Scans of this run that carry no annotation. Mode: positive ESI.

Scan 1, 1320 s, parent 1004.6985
**very strong (>50%)** 985.9660 986.9592
**strong (15-50%)** 987.9849
**medium (4-15%)** 217.2724 357.2231 385.3677 425.3809 453.3871 495.5030 521.5344 585.7814 589.4316 613.8342 681.7681 767.6284 903.9841 904.8560 935.5847

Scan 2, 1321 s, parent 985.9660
**very strong (>50%)** 627.5248 653.8114 887.9050 889.1865
**strong (15-50%)** 453.4436 641.8734 655.7536 657.5751 686.8210 709.9575 736.0364 765.8040 770.1288 861.7250 862.8687 890.3508 903.8777 953.2793

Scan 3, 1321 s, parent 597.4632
**very strong (>50%)** 315.2344 415.3421
**strong (15-50%)** 177.1035 221.0963 265.1527 271.2133 309.2052 509.5033 553.5345
**medium (4-15%)** 327.2924 353.1749 371.2539 377.4250 397.4272 416.2548 491.3348 510.5091 554.5727

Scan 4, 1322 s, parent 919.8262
**very strong (>50%)** 822.0333
**strong (15-50%)** 491.5402 521.6811 533.5323 535.2908 563.3374 573.6865 589.6502 601.5123 615.7254 629.6063 655.7682 657.7238 683.7115 697.8411 713.7017 739.6528 823.5526

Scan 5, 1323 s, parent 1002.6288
**very strong (>50%)** 985.8939
**strong (15-50%)** 663.5342
**medium (4-15%)** 409.3937 425.3326 453.2762 491.5599 521.3954 655.7192 657.6464 664.6257 723.7586 781.7126 888.0712 889.8657 903.9885 935.6664 983.8392 1000.8667

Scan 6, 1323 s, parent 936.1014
**very strong (>50%)** 919.9028
**strong (15-50%)** 917.8381
**medium (4-15%)** 385.4389 453.4196 493.5060 521.4642 561.6668 589.6601 657.6717 725.6766 837.8317 919.1961
**weak (<4%)** 371.2225 519.5775 547.5452 615.6948 699.5889 821.8708

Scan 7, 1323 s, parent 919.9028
**very strong (>50%)** 821.9042
**strong (15-50%)** 521.5721 535.3629 587.6918 603.5753 615.6987 629.6765 657.5211 683.7878 699.5677 725.7684 739.8842 799.5512 807.8401 813.2921 819.9726 837.6212 918.0350

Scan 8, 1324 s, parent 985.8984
**very strong (>50%)** 463.5488 585.7269 613.5844 723.7574 749.7899 887.9023 889.1194
**strong (15-50%)** 397.2344 449.5020 507.4538 533.5645 543.7758 625.9490 695.8399 738.9856 750.7894 835.5058 836.1364

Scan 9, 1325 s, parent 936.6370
**very strong (>50%)** 919.8719
**medium (4-15%)** 385.4333 425.4325 493.5193 629.5487 657.6440 821.8964 837.8121 917.8757 919.0076
**weak (<4%)** 453.4296 465.4940 547.6175 561.5556 589.7048 615.8137 699.7744 725.7651

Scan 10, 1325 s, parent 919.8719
**very strong (>50%)** 683.7664 821.9585 823.5446
**strong (15-50%)** 425.4371 451.5070 453.5045 465.3536 589.4769 601.7047 613.6429 615.7128 631.6182 685.7543 697.5873 699.6497 711.6795 725.7744 739.6437

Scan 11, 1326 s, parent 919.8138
**very strong (>50%)** 821.9182 822.9788
**strong (15-50%)** 423.4456 425.3364 465.5384 533.6775 561.6307 587.6298 589.7262 601.6794 615.5637 627.7568 630.7605 657.8343 725.9163 768.8320 823.8551 837.7464

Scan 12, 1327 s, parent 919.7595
**very strong (>50%)** 821.9208
**strong (15-50%)** 451.4260 491.5574 519.7184 547.6603 561.6248 589.6664 601.6299 615.7624 629.7888 631.6721 657.7057 683.8029 697.6977 711.6255 725.7941 819.9915 823.9068

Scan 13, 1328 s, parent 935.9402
**very strong (>50%)** 919.8225
**strong (15-50%)** 917.8204 918.9501
**medium (4-15%)** 425.3700 453.4849 521.4613 561.7343 589.6298 657.6634 671.5641 725.7027 821.9490 835.7503
**weak (<4%)** 357.3766 563.4951 629.6223 767.6949 837.8497

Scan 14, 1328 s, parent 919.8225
**very strong (>50%)** 820.0508 821.9282
**strong (15-50%)** 453.3677 467.3904 521.7053 561.6542 587.6287 599.7166 615.7773 657.7435 681.9731 725.4609 767.6237 793.7449 799.4626 809.8186 823.8968 917.8624

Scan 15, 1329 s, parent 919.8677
**very strong (>50%)** 821.8769
**strong (15-50%)** 385.4263 465.4656 587.4818 589.7664 615.7536 616.7524 629.6434 657.8234 683.8510 698.8887 725.7198 793.7422 822.9527 823.8516 837.6829
**medium (4-15%)** 520.9816 643.8315

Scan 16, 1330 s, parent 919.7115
**very strong (>50%)** 821.7570
**strong (15-50%)** 397.3878 427.4116 467.5246 493.5508 519.5451 563.5738 587.4340 589.6280 599.6750 615.8701 629.5214 683.6642 697.7551 699.6972 823.7968 837.8086 917.8750

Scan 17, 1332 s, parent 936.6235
**very strong (>50%)** 919.9300
**strong (15-50%)** 917.8238 919.0019
**medium (4-15%)** 385.2849 425.4550 453.4128 521.5778 589.6415 657.6503 837.7842
**weak (<4%)** 357.2843 411.4025 587.5927 615.8032 629.4490 671.5562 739.6473 821.8630

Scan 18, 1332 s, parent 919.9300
**very strong (>50%)** 821.9144
**strong (15-50%)** 563.6430 589.7300 601.6021 615.6024 629.4865 631.6002 657.8005 683.8656 713.5359 725.6451 739.6061 793.9051 807.7795 819.7867 821.0810 837.8228 917.9160

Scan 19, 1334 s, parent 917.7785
**very strong (>50%)** 820.0306 835.7619
**strong (15-50%)** 205.2568 543.6124 545.4388 555.6381 599.7285 611.8346 627.6144 699.7518 739.7706 781.7283 803.2467 807.4283 822.1280 897.5408 900.5300 915.4933

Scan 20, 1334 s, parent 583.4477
**very strong (>50%)** 257.2893 301.2546 415.3798
**strong (15-50%)** 133.1694 177.1324 221.1667 227.2312 265.2615 309.2360 416.2564 495.4112 539.4923
**medium (4-15%)** 327.3234 353.3110 397.3713 451.5396 496.5745 540.5723

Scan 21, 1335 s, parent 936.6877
**very strong (>50%)** 919.8635
**strong (15-50%)** 917.8912 919.0992
**medium (4-15%)** 357.2383 385.4351 425.4822 453.3220 493.5228 519.5177 589.6503 615.8014 629.6506 657.5192 713.6536 821.7498 837.9576
**weak (<4%)** 231.2633 521.5294

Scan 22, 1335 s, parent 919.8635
**very strong (>50%)** 821.8984
**strong (15-50%)** 357.2740 385.3803 449.5240 495.5527 521.6273 533.5610 589.6833 599.4383 603.7081 613.7228 615.5208 655.6959 681.7552 725.7401 809.8792 837.7978 863.8416

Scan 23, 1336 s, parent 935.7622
**very strong (>50%)** 917.7488
**strong (15-50%)** 918.8218 919.9189
**medium (4-15%)** 371.3125 385.3328 425.4429 451.5087 453.4599 519.3221 521.5748 545.6767 613.6650 657.2689 697.3986 725.6999 767.8847 821.7637 835.7211

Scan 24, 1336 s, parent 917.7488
**very strong (>50%)** 819.8006
**strong (15-50%)** 255.3136 409.2531 465.5231 467.7593 599.6690 611.6631 639.6411 671.5694 695.9689 699.6198 713.7774 767.6752 799.4297 813.8198 820.9472 821.9066 835.6485

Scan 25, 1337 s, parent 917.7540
**very strong (>50%)** 505.4722 819.6696 821.8400
**strong (15-50%)** 231.1395 397.4042 491.5092 517.5898 521.3778 559.6830 627.8587 657.9120 697.7470 699.7092 725.8244 737.7141 739.7974 793.8214 807.8019

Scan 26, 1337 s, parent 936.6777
**very strong (>50%)** 919.9324
**strong (15-50%)** 917.8745 919.1436
**medium (4-15%)** 357.2620 371.2047 385.3112 425.4441 453.4640 465.4428 493.4230 521.4654 589.6464 615.8192 657.6793 713.6655 725.5978 821.8323 837.7857

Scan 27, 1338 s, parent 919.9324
**very strong (>50%)** 821.8577
**strong (15-50%)** 465.4113 467.4481 493.4675 519.5595 535.5450 547.7436 573.6211 589.7032 615.8083 629.4062 655.6961 657.7325 697.7496 739.6776 819.8410 837.8193 917.8921

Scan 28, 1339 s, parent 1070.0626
**very strong (>50%)** 1068.0076
**medium (4-15%)** 724.9297 725.6592 726.6942
**weak (<4%)** 724.1190

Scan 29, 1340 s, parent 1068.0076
**very strong (>50%)** 907.9293

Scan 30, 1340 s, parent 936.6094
**very strong (>50%)** 919.8259
**strong (15-50%)** 917.8248 918.7914
**medium (4-15%)** 385.3237 397.2628 425.3131 453.4783 519.5815 561.5733 589.5478 629.7084 657.5143 725.6834 821.9427 837.9186
**weak (<4%)** 357.3465 427.5054 521.6174

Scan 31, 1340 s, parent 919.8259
**very strong (>50%)** 615.5339 822.0488 918.0581
**strong (15-50%)** 213.1572 451.4507 491.5264 545.8286 561.4898 613.7054 629.7556 685.5772 697.6888 723.5040 725.7900 767.9401 809.8243 819.9993 837.5294

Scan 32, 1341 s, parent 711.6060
**very strong (>50%)** 341.4240 385.3213 459.3833
**strong (15-50%)** 177.1903 221.2110 265.2793 309.2739 353.3564 371.3683 386.3759 460.4459 579.5392 623.5105 667.5223
**medium (4-15%)** 297.3586 397.3856 491.4959 668.5053

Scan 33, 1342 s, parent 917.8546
**very strong (>50%)** 819.9824
**strong (15-50%)** 449.5438 477.7559 489.5311 585.8045 587.5633 613.7603 807.6019 821.7674 835.9293
**medium (4-15%)** 467.4702 543.8170 625.6877 695.8252 753.6089 773.5749 813.6098 847.8828

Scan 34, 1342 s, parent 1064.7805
**very strong (>50%)** 723.6886
**strong (15-50%)** 373.2025 723.0352
**medium (4-15%)** 443.3965 535.1226 721.5724
**weak (<4%)** 374.2537 883.7735

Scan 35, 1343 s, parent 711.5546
**very strong (>50%)** 341.3498 385.2507 459.3873
**strong (15-50%)** 177.1970 221.0822 265.1825 309.3132 353.3191 460.4730 623.5662 624.6855 667.5981 668.7438
**medium (4-15%)** 386.3921 397.3459 491.5411 535.5892 579.6130

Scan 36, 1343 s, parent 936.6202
**very strong (>50%)** 919.8359
**strong (15-50%)** 917.8450 918.8413
**medium (4-15%)** 357.2008 425.3044 451.4108 493.5760 519.7072 521.3832 561.6367 563.6426 589.4158 629.5689 657.7120 713.8128 725.7772 821.8855 837.7993

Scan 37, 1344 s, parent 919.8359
**very strong (>50%)** 819.8614 821.8834
**strong (15-50%)** 397.3541 399.4244 451.5063 477.3755 495.6056 521.4711 535.5052 545.7850 547.7012 603.7087 657.5526 725.6415 793.7635 821.0222 837.9621 918.1656

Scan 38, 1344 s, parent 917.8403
**very strong (>50%)** 819.8425
**strong (15-50%)** 201.2465 313.2499 423.2051 425.3410 465.5491 519.5280 521.6105 545.6245 613.8260 671.8297 681.8470 737.9643 793.8260 799.6411 807.8828 821.5633 835.7648

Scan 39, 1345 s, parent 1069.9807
**very strong (>50%)** 1068.0232
**medium (4-15%)** 725.5900
**weak (<4%)** 724.5807 726.5955 1067.0649

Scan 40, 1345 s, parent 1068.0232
**very strong (>50%)** 1067.9221

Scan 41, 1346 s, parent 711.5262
**very strong (>50%)** 341.3437 385.2746 459.2769 623.4555
**strong (15-50%)** 177.1214 221.1989 265.2595 309.2154 353.3293 460.4190 667.5046 668.5634
**medium (4-15%)** 386.3111 397.3690 441.3788 491.4934 579.5163 624.6287

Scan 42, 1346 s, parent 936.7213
**very strong (>50%)** 919.9109
**strong (15-50%)** 917.8035 918.8243
**medium (4-15%)** 357.4240 385.4025 425.2993 453.3989 493.4886 519.5535 521.6459 589.5301 657.6920 713.6353 725.5699 837.9143
**weak (<4%)** 561.5506 615.7325 821.8740

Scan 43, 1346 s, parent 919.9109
**very strong (>50%)** 467.2355 561.5782 575.6398 615.7876 767.8172 820.0023 821.9887
**strong (15-50%)** 491.5624 505.5738 589.5541 629.7178 631.5074 657.5539 671.6505 725.6591 793.7250 821.1371 837.8550

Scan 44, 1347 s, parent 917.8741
**very strong (>50%)** 739.7715 819.9562 835.8786
**strong (15-50%)** 421.3480 425.3615 503.7564 517.4070 573.6838 585.7768 615.9415 657.5832 669.7205 699.8399 723.7140 767.9283 799.6483 813.6166 861.9592

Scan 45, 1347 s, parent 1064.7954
**very strong (>50%)** 373.2479 723.6663
**strong (15-50%)** 443.4453 535.0148 721.6078 722.9955
**medium (4-15%)** 374.2996 444.4298 536.0968
**weak (<4%)** 534.3307 697.0731 883.6896

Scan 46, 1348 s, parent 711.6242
**very strong (>50%)** 341.2940 385.3753 459.3628
**strong (15-50%)** 177.1869 221.2363 265.2758 309.2440 353.3696 397.3882 460.5526 623.5054 624.6921 667.5601 668.5829
**medium (4-15%)** 342.3650 386.3975 441.3906 579.5774

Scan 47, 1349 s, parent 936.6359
**very strong (>50%)** 919.7687
**strong (15-50%)** 917.8330 918.8347
**medium (4-15%)** 357.2065 371.3508 385.4611 425.3724 451.4980 453.4400 467.4554 493.5632 521.4697 561.5936 589.6017 629.6066 725.7770 821.9520 837.8115

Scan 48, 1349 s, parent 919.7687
**very strong (>50%)** 821.8918
**strong (15-50%)** 357.3510 465.5485 493.2800 507.4026 533.5266 547.6745 589.8189 669.6429 683.8460 697.3942 737.8761 753.6961 767.7401 821.0279 823.8558 835.8372 917.8832

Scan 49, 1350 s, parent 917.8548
**very strong (>50%)** 767.8120 793.7624 819.8935 820.9217
**strong (15-50%)** 397.2556 451.5497 467.5169 517.5164 519.7150 559.5272 587.6860 611.7004 641.8608 686.0447 695.7717 773.7119 809.7786 835.8985

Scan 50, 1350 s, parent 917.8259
**very strong (>50%)** 819.7800
**strong (15-50%)** 507.3441 517.6108 535.6179 587.4055 599.7182 601.6369 607.2733 613.8851 627.8200 655.8060 657.6413 725.5734 753.8360 767.4020 793.8663 799.5124 821.8228

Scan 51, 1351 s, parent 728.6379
**very strong (>50%)** 711.5161
**strong (15-50%)** 709.6072 712.5462
**medium (4-15%)** 385.3051 459.3392 710.7438
**weak (<4%)** 177.2071 221.2257 265.1977 309.3233 341.2851 353.4008 623.3992 667.5324

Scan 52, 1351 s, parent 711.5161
**very strong (>50%)** 385.3409 459.4158
**strong (15-50%)** 177.1900 221.1247 265.3238 309.3484 341.3491 353.3893 623.5551 667.6042
**medium (4-15%)** 339.4114 371.4073 397.4671 441.4375 460.5450 579.6129 624.6488 668.6182

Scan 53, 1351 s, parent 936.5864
**very strong (>50%)** 919.8585
**strong (15-50%)** 917.9590 918.8381
**medium (4-15%)** 217.2327 357.3514 371.4011 383.3714 385.3604 425.4864 453.3761 493.5510 521.4150 563.5198 589.5731 657.6931 725.6459 821.8954 837.7547

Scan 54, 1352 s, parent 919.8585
**very strong (>50%)** 819.8731 821.9485
**strong (15-50%)** 269.3270 531.7511 561.6658 573.7819 575.8126 601.6956 603.5334 613.7657 631.7906 697.7240 767.5807 795.9300 821.1119 823.8287 837.6982 918.0233

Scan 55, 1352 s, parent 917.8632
**very strong (>50%)** 819.9871
**strong (15-50%)** 467.4054 545.5457 585.4910 587.7632 727.7186 765.6118 793.8710 799.7053 809.6243 835.6964 861.7787
**medium (4-15%)** 475.4739 507.5303 557.5865 613.5102 725.7040 899.7104

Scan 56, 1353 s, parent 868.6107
**very strong (>50%)** 851.7886
**strong (15-50%)** 849.8404 850.8840
**medium (4-15%)** 357.4391 371.4324 385.3480 425.3547 453.3805 521.6083 547.6028 589.6081 645.5634 657.6721 753.8259 769.7742
**weak (<4%)** 397.4449 561.5239 631.6526

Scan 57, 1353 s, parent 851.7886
**very strong (>50%)** 547.6094 753.7789
**strong (15-50%)** 425.4955 451.4372 519.3843 521.6898 533.6246 535.5053 561.4025 563.5932 587.5864 629.6328 631.6717 671.7292 751.8137 752.8211 769.8641 849.7189

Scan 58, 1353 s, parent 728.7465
**very strong (>50%)** 709.5367 711.6001
**strong (15-50%)** 710.5849 712.6090
**medium (4-15%)** 177.2238 309.3458 385.3773 459.3845
**weak (<4%)** 221.2104 265.3002 341.4177 353.3356 397.3760 623.6354 667.6203

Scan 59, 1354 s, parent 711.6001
**very strong (>50%)** 459.3280
**strong (15-50%)** 177.1633 221.1152 265.1325 309.2972 339.3318 341.3206 353.3095 385.3105 460.4200 621.5591 623.5678 667.6505
**medium (4-15%)** 386.3383 397.3129 441.2555 665.5228 666.9819

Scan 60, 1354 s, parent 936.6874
**very strong (>50%)** 920.0102
**strong (15-50%)** 917.8843 918.8813
**medium (4-15%)** 217.2433 385.3934 411.3868 425.4195 453.5287 493.5419 519.5067 521.5056 589.5347 601.5733 657.6572 699.6340 781.7676 821.8135 837.8645

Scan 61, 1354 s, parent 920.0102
**very strong (>50%)** 493.6033 507.5443 821.8898 917.8809
**strong (15-50%)** 371.2830 385.4567 519.5356 521.4693 559.5784 561.7283 573.6656 587.6621 601.5986 657.7670 725.8328 809.7045 819.9620 820.9601

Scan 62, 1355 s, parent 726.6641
**very strong (>50%)** 709.6210
**strong (15-50%)** 710.5893 711.5001
**medium (4-15%)** 459.3994
**weak (<4%)** 177.2068 221.1943 265.2637 309.3288 339.2612 353.2410 383.3300 621.5391 665.6953

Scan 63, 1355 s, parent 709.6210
**very strong (>50%)** 459.4270
**strong (15-50%)** 221.2087 265.2316 309.2967 353.2552 371.3882 383.3299 415.4041 460.4427 621.5519 665.4715 666.4614
**medium (4-15%)** 441.3402 445.4973 471.4541 489.4032 577.5134 622.6270

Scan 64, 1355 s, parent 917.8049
**very strong (>50%)** 819.9735
**strong (15-50%)** 255.3013 383.4579 411.3515 489.3669 491.3660 503.4898 517.5068 543.5375 559.4623 589.4058 625.7261 681.9230 767.7593 769.8063 781.8128 807.6958 821.7188

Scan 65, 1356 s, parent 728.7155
**very strong (>50%)** 709.5804 711.6133
**strong (15-50%)** 710.5912 712.6137
**medium (4-15%)** 309.2119 459.3783
**weak (<4%)** 177.0839 221.1085 265.1313 341.3647 353.2296 383.2964 385.3967 397.2875 460.3162 621.4775 665.6218

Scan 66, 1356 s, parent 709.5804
**very strong (>50%)** 459.3460
**strong (15-50%)** 177.1541 221.1424 265.2433 309.2405 339.3006 353.2362 383.2841 621.5628 665.5741
**medium (4-15%)** 384.1928 397.3608 415.3141 460.3062 577.6287 603.5209 622.6330 691.5920

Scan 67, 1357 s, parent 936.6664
**very strong (>50%)** 919.8506
**strong (15-50%)** 917.9341 918.8367
**medium (4-15%)** 357.1978 371.3950 385.3975 425.2966 453.4586 493.5024 521.5917 561.5974 589.6888 629.4642 657.6564 713.5607 725.7097 821.9516 837.7416

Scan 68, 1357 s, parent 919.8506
**very strong (>50%)** 822.0510
**strong (15-50%)** 213.2199 371.2650 533.5182 545.5588 589.4735 627.6840 629.7388 643.6183 697.6878 699.7391 725.8873 793.6716 819.9919 820.9766 823.8073 837.8566 917.9468

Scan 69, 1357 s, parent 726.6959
**very strong (>50%)** 709.5452
**strong (15-50%)** 710.5945
**medium (4-15%)** 459.3513 711.6406
**weak (<4%)** 177.1230 265.1487 309.1870 339.3537 383.3770 665.4827

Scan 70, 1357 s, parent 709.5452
**very strong (>50%)** 459.4087
**strong (15-50%)** 177.2111 221.2376 265.2497 309.2831 339.3528 353.3607 383.3035 460.4444 621.4871 665.4837
**medium (4-15%)** 295.3190 384.3797 397.3164 441.2263 533.5233 577.4907 622.4688

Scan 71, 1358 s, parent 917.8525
**very strong (>50%)** 819.8455 835.7900
**strong (15-50%)** 357.4042 393.2723 425.2252 465.7902 475.2724 477.5039 507.4977 521.4016 551.7957 615.6388 627.5839 699.6987 725.5892 779.2995 820.9115 821.8790

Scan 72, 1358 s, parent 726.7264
**very strong (>50%)** 709.5601
**strong (15-50%)** 710.5385
**medium (4-15%)** 459.3880 711.6177
**weak (<4%)** 177.1629 221.2596 265.3105 309.2880 339.2746 383.3588 621.4901 665.6551

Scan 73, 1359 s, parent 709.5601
**very strong (>50%)** 339.2839 459.2747
**strong (15-50%)** 177.2178 221.1359 265.1688 309.2973 353.3350 383.1957 397.4407 460.3369 577.4824 621.5305 665.5326
**medium (4-15%)** 371.3434 384.3733 603.3981 622.5656 666.6165

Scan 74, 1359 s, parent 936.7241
**very strong (>50%)** 919.8745
**strong (15-50%)** 917.8557 919.0513
**medium (4-15%)** 357.2542 385.3895 397.4341 425.4084 453.3013 479.4599 493.2683 521.5997 589.4675 629.4886 657.7820 699.6723 713.6917 821.9095 837.8737

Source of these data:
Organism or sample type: Halococcoides cellulosivorans
MS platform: LTQ XL
Setting: hypersaline lake isolate
Material: archaeal biomass lipid extract
Project: Lipidome of archaea From Hypersaline Lakes2
